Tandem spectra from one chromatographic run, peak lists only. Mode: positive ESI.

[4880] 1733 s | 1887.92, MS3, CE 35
[1645.8105,7%]
[1650.2765,7%]
[1736.6056,9%]
[1853.3463,4%]
[1854.8156,16%]
[1859.2205,35%]
[1861.6748,11%]
[1869.6091,6%]
[1872.2996,100%]
[1877.2605,18%]

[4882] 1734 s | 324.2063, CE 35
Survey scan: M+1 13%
[268.1554,100%]

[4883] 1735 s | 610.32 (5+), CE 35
[338.2257,9%]
[673.8005,6%]
[677.7024,6%]
[678.3874,100%]
[706.5202,31%]
[723.8311,7%]
[794.7434,7%]
[852.2928,9%]
[858.3064,9%]
[1893.7712,6%]
[1931.4938,6%]
[1949.1438,31%]
[1966.9762,15%]
[1985.5354,14%]

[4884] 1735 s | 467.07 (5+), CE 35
[494.8026,7%]
[523.2033,100%]
[550.9016,9%]
[555.4524,5%]
[635.8577,7%]
[1995.3821,6%]
[1996.3260,6%]

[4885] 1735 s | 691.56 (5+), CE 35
[631.3909,8%]
[652.3900,7%]
[653.2329,14%]
[656.4891,6%]
[663.4351,100%]
[718.4784,12%]
[725.3210,11%]
[734.1329,40%]
[735.2061,7%]
[875.0337,22%]
[912.8450,14%]
[1892.7233,7%]
[1978.0817,24%]
[1995.3104,6%]

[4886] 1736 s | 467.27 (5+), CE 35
[494.8689,12%]
[523.1918,100%]
[524.4073,5%]
[550.9527,14%]
[555.1398,6%]
[1909.7904,10%]
[1942.2289,4%]

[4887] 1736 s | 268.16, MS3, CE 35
[212.0462,100%]
[252.1565,9%]

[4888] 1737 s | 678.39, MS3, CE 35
[275.2251,65%]
[395.4880,40%]
[489.1668,69%]
[534.3348,42%]
[553.1362,50%]
[609.4547,35%]
[614.6683,98%]
[632.8523,52%]
[633.5925,35%]
[639.3229,80%]
[641.9800,75%]
[645.9759,42%]
[652.5189,100%]
[669.6121,100%]

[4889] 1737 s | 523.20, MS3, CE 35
[185.3164,6%]
[224.2202,9%]
[353.5564,5%]
[357.2263,4%]
[449.8834,70%]
[450.4883,29%]
[472.2908,11%]
[477.2980,17%]
[490.2607,30%]
[495.1079,52%]
[512.7056,8%]
[514.6967,100%]

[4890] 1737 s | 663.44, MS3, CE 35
[523.3985,12%]
[536.3255,12%]
[542.3083,15%]
[561.3626,16%]
[563.3394,20%]
[565.5304,13%]
[578.8159,17%]
[618.5647,13%]
[626.9227,12%]
[635.4626,100%]
[636.1920,51%]
[651.5134,19%]
[652.5213,16%]
[654.2006,12%]

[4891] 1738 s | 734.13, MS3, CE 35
[590.2690,10%]
[604.3767,24%]
[639.1545,13%]
[647.7535,25%]
[648.4944,12%]
[659.0620,11%]
[676.7492,17%]
[677.3590,10%]
[694.0555,10%]
[698.5032,13%]
[703.0535,24%]
[716.2442,38%]
[719.9338,12%]
[725.1608,100%]

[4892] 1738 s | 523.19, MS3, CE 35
[314.1612,4%]
[432.7222,16%]
[444.5092,42%]
[445.1121,6%]
[446.4445,13%]
[450.3506,38%]
[470.2086,4%]
[472.7706,7%]
[477.2582,86%]
[486.3757,8%]
[490.3914,18%]
[494.9765,100%]
[517.6028,4%]

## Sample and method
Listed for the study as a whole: food metagenome, blank sample
MS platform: LTQ-FT (Thermo Fisher Scientific)
Sample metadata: organism: food metagenome; food: Bread
Study: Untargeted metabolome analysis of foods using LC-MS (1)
